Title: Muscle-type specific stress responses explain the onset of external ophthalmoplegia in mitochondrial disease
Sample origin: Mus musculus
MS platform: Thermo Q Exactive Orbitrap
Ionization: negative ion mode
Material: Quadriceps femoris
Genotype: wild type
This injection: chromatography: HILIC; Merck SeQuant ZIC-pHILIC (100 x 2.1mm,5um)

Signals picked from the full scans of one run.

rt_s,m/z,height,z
223,99.009,8.8e5,-
223,93.035,8.2e5,-
223,129.019,8.1e5,-
223,201.113,7.9e5,-
223,156.097,7.7e5,-
223,187.098,7.4e5,-
223,231.135,7.4e5,-
223,165.056,6.9e5,-
223,188.002,6.5e5,-
223,159.066,6.4e5,-
223,173.118,5.8e5,-
223,271.155,5.3e5,-
225,100.986,7.2e6,-
225,85.030,7.8e5,-
225,151.051,7.4e5,-
225,73.030,3.9e5,-
226,67.030,5.4e6,-
226,61.006,4.2e6,-
226,114.069,2.7e6,-
226,229.144,2.0e6,-
226,114.571,4.4e5,-
227,192.034,4.6e5,-
227,59.996,4.2e5,-
228,137.036,5.9e5,-
229,612.799,3.3e5,-
230,122.968,5.1e6,-
230,60.021,5.7e5,-
230,367.882,3.9e5,-
232,188.935,3.2e5,-
233,56.996,4.7e6,-
233,184.968,3.3e6,-
233,59.025,1.9e5,-
234,400.868,1.3e6,-
234,162.023,6.7e5,-
234,506.832,4.4e5,-
234,96.994,2.2e5,-
235,294.904,2.6e6,-
236,59.014,2.5e6,-
236,115.040,1.7e6,-
236,59.997,5.5e5,-
236,268.924,2.5e5,-
236,163.061,2.4e5,-
237,103.041,2.8e6,-
237,100.002,5.2e5,-
239,272.922,1.5e6,-
239,250.940,4.6e5,-
239,116.072,3.1e5,-
239,189.943,3.0e5,-
240,378.886,4.9e5,-
240,357.089,2.6e5,-
241,61.006,8.7e6,-
241,159.030,3.4e5,-
242,347.886,6.4e5,-
242,91.040,4.4e5,-
242,101.025,2.3e5,-
243,204.067,5.3e5,-
243,60.021,4.8e5,-
243,62.013,4.8e5,-
243,213.079,2.3e5,-
244,334.896,1.8e6,-
244,59.997,4.2e5,-
244,135.971,3.4e5,-
244,484.850,3.3e5,-
244,87.045,3.1e5,-
244,440.886,3.0e5,-
244,103.015,2.9e5,-
244,103.077,2.3e5,-
246,111.020,5.8e5,-
248,143.108,3.3e5,-
249,61.006,8.3e6,-
249,284.268,2.6e5,-
249,116.072,2.2e5,-
250,178.041,4.8e5,-
254,399.100,5.2e5,-
254,80.965,4.0e5,-
255,145.051,5.0e6,-
255,56.996,4.4e6,-
255,129.019,2.6e5,-
256,212.002,1.9e6,-
257,131.071,3.6e5,-
257,208.029,3.1e5,-
258,60.998,2.2e6,-
258,240.085,1.0e6,-
260,60.981,8.5e6,-
261,262.067,4.2e5,-
261,129.019,2.8e5,-
263,60.988,1.8e6,-
263,73.030,6.7e5,-
263,111.020,4.9e5,-
263,92.975,2.6e5,-
263,127.040,2.4e5,-
264,61.006,8.8e6,-
264,57.976,7.0e5,-
270,60.981,8.0e6,-
270,61.006,2.6e6,-
272,56.996,4.1e6,-
272,59.014,2.8e6,-
272,199.170,1.6e5,-
275,134.047,1.2e6,-
277,130.051,6.0e5,-
277,129.019,5.8e5,-
277,80.965,4.1e5,-
278,110.976,1.1e6,-
278,378.887,3.6e5,-
280,484.851,3.1e5,-
280,213.079,2.6e5,-
281,166.054,7.2e5,-
283,215.129,4.9e5,-
288,107.061,4.4e5,-
289,61.006,8.4e6,-
289,60.999,1.1e6,-
289,117.020,3.4e5,-
290,124.002,7.7e5,-
290,163.061,4.7e5,-
291,60.980,8.6e6,-
291,56.996,4.0e6,-
291,166.018,1.0e6,-
294,60.980,8.3e6,-
294,103.041,2.0e6,-
294,130.087,4.8e5,-
295,60.996,2.2e6,-
295,250.940,4.1e5,-
295,237.125,3.5e5,-
295,143.108,3.2e5,-
296,61.006,8.3e6,-
296,60.998,1.4e6,-
297,378.886,2.6e5,-
302,94.981,4.2e5,-
305,112.052,8.6e6,-
305,60.981,6.8e6,-
305,107.061,3.3e5,-
308,60.955,4.0e5,-
309,62.997,8.8e6,-
309,62.013,3.6e5,-
310,61.006,8.1e6,-
312,152.044,3.2e5,-
313,289.140,1.5e6,-
313,59.997,2.8e5,-
315,168.067,4.1e5,-
315,101.061,3.2e5,-
315,116.072,2.2e5,-
316,182.054,2.9e5,-
319,122.968,3.4e6,-
320,196.029,1.3e6,-
323,80.965,3.4e5,-
324,129.019,6.0e5,-
324,75.009,3.9e5,-
327,186.046,4.8e6,1
327,181.051,4.2e6,-
327,160.062,1.8e6,-
327,178.018,6.7e5,-
327,173.007,4.9e5,-
327,227.202,4.3e5,-
327,147.045,3.9e5,-
328,89.014,9.6e5,-
328,59.997,3.8e5,-
331,204.064,6.0e5,-
331,248.054,4.1e5,-
332,91.029,7.8e6,-
332,371.009,5.4e5,-
332,135.971,2.8e5,-
332,116.072,2.5e5,-
333,89.047,7.5e6,-
333,61.006,6.8e6,-
333,111.020,5.5e6,-
333,243.062,3.7e6,-
333,265.044,2.4e6,-
333,60.981,2.3e6,-
333,306.058,4.4e5,-
334,89.002,5.6e6,-
334,305.037,1.2e6,-
334,333.094,8.2e5,-
335,136.070,5.6e5,-
335,92.032,4.2e5,-
337,89.002,8.6e6,-
337,87.045,7.1e5,-
337,157.048,5.9e5,-
337,309.034,3.6e5,-
338,189.058,9.0e5,-
339,72.993,7.5e5,-
339,327.045,7.3e5,-
339,75.009,4.2e5,-
340,225.098,1.3e6,-
341,60.981,5.9e6,-
341,59.014,2.9e6,-
341,71.014,2.5e6,-
341,129.056,5.6e5,-
341,58.006,4.9e5,-
342,221.013,5.3e5,-
345,60.980,5.6e6,-
345,61.005,5.5e6,-
346,100.986,8.1e6,-
349,89.032,2.1e6,-
349,89.015,1.7e6,-
351,92.032,6.6e5,-
352,188.045,1.3e6,-
354,129.017,2.3e6,-
355,89.046,1.6e6,-
355,88.913,4.7e5,-
356,87.009,3.3e6,-
